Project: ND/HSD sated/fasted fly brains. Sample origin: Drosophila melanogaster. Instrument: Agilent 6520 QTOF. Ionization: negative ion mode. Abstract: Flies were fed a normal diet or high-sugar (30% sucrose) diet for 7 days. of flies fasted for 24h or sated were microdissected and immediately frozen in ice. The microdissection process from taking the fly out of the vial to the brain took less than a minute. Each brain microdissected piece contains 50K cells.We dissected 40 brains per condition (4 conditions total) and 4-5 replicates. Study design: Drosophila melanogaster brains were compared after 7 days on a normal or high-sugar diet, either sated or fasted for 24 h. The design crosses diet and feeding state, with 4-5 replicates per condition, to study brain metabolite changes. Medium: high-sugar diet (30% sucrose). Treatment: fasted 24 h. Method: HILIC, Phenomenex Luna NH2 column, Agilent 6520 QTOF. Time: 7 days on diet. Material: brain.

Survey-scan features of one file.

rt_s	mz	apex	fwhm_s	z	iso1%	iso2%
1626	578.816	5.6e3	451	-	-	-
1626	439.876	3.1e3	82	-	-	-
1626	413.867	2.1e3	8	-	-	-
1627	293.892	4.5e3	68	-	-	-
1627	577.819	2.7e3	416	-	-	-
1627	311.904	2.1e3	281	-	-	-
1629	315.026	3.3e3	9	2	20	-
1630	396.865	2.4e4	476	-	-	-
1630	314.026	1.7e4	8	2	43	-
1630	518.849	6.2e3	457	-	-	-
1630	274.881	3.8e3	179	-	-	-
1630	415.874	2.2e3	394	-	-	-
1631	292.892	1.9e4	312	-	-	-
1631	335.902	8.9e3	390	-	-	-
1631	310.902	7.8e3	322	-	-	-
1631	352.858	4.8e3	368	-	-	-
1631	294.889	4.1e3	312	1	21	13
1631	517.852	3.0e3	347	-	-	-
1631	430.835	2.3e3	376	-	-	-
1632	336.899	3.7e4	412	-	-	-
1632	500.839	3.4e3	434	-	-	-
1634	338.897	6.4e3	392	1	20	-
1634	476.840	5.7e3	477	-	-	-
1634	210.924	3.3e3	64	-	-	-
1635	398.863	5.9e3	442	-	-	-
1637	473.845	4.5e3	479	-	-	-
1640	456.832	6.4e3	483	1	38	-
1640	255.233	3.0e3	33	-	-	-
1641	248.973	7.9e3	37	-	-	-
1641	208.935	6.2e3	200	-	-	-
1641	286.912	4.9e3	244	-	-	-
1641	412.824	4.6e3	415	-	-	-
1641	318.888	2.7e3	338	-	-	-
1641	214.914	2.0e3	176	1	20	-
1645	695.466	2.2e3	7	1	30	-
1646	474.842	1.9e4	484	-	-	-
1646	458.830	2.0e3	457	-	-	-
1647	697.482	2.8e3	12	1	46	-
1647	853.433	2.2e3	11	1	58	-
1653	288.910	2.6e3	124	-	-	-
1655	283.264	2.1e3	13	1	20	-
1658	535.808	3.2e3	464	-	-	-
1689	234.922	2.6e3	69	-	-	-
1696	210.925	3.4e3	79	-	-	-
1698	536.807	2.6e3	419	-	-	-
1714	274.881	2.2e3	139	-	-	-
1747	288.910	2.3e3	57	-	-	-
1748	210.927	2.6e3	8	-	-	-
1757	210.925	2.5e3	18	-	-	-
1767	210.924	3.2e3	19	-	-	-
1767	270.881	2.2e3	242	-	-	-
1786	234.922	2.5e3	69	-	-	-
1787	288.909	2.1e3	108	-	-	-
1789	370.868	2.1e3	61	-	-	-
1802	248.974	2.3e3	12	-	-	-
1810	210.924	3.0e3	119	-	-	-
1858	255.233	2.4e3	94	-	-	-
1890	248.975	3.5e3	13	-	-	-
1894	174.955	2.9e3	25	-	-	-
1904	880.022	2.3e3	372	-	-	-
1907	208.070	2.1e3	268	-	-	-
1924	210.924	3.1e3	63	-	-	-
1924	176.045	2.5e3	392	-	-	-
1925	119.036	1.5e4	263	1	7	7
1927	248.973	4.3e3	104	-	-	-
1929	175.043	1.8e4	447	-	-	-
1929	207.069	1.1e4	395	-	-	-
1929	157.123	2.8e3	395	-	-	-
1940	255.233	2.5e3	76	-	-	-
1983	955.971	1.6e4	275	-	-	-
1983	999.921	1.3e4	264	-	-	-
1983	996.011	7.1e3	342	-	-	-
1983	705.991	4.7e3	275	-	-	-
1986	966.997	2.5e4	275	1	19	4
1986	966.000	2.3e4	264	-	-	-
1986	1001.919	1.3e4	264	1	20	-
1986	1033.988	4.8e3	275	-	-	-
1986	1015.983	2.4e3	265	-	-	-
1986	1000.924	2.3e3	156	-	-	-
1986	983.996	2.1e3	54	-	-	-
2026	414.873	2.1e3	127	-	-	-
2055	248.972	3.9e3	130	-	-	-
2056	210.924	2.8e3	166	-	-	-
2072	233.924	2.1e3	218	-	-	-
2084	248.975	3.4e3	8	-	-	-
2102	956.975	3.1e3	275	-	-	-
2113	255.233	2.7e3	151	-	-	-
2125	248.973	4.4e3	30	-	-	-
2133	982.993	9.4e3	275	-	-	-
2133	957.969	5.5e3	280	-	-	-
2133	806.988	4.5e3	182	-	-	-
2133	210.923	2.3e3	11	-	-	-
2134	1040.039	1.9e4	23	1	26	-
2134	157.123	2.7e3	22	-	-	-
2139	337.900	2.4e3	9	-	-	-
2149	207.071	8.4e3	9	-	-	-
2155	210.927	2.2e3	21	-	-	-
2167	210.923	2.4e3	23	-	-	-
2182	210.925	2.3e3	23	-	-	-
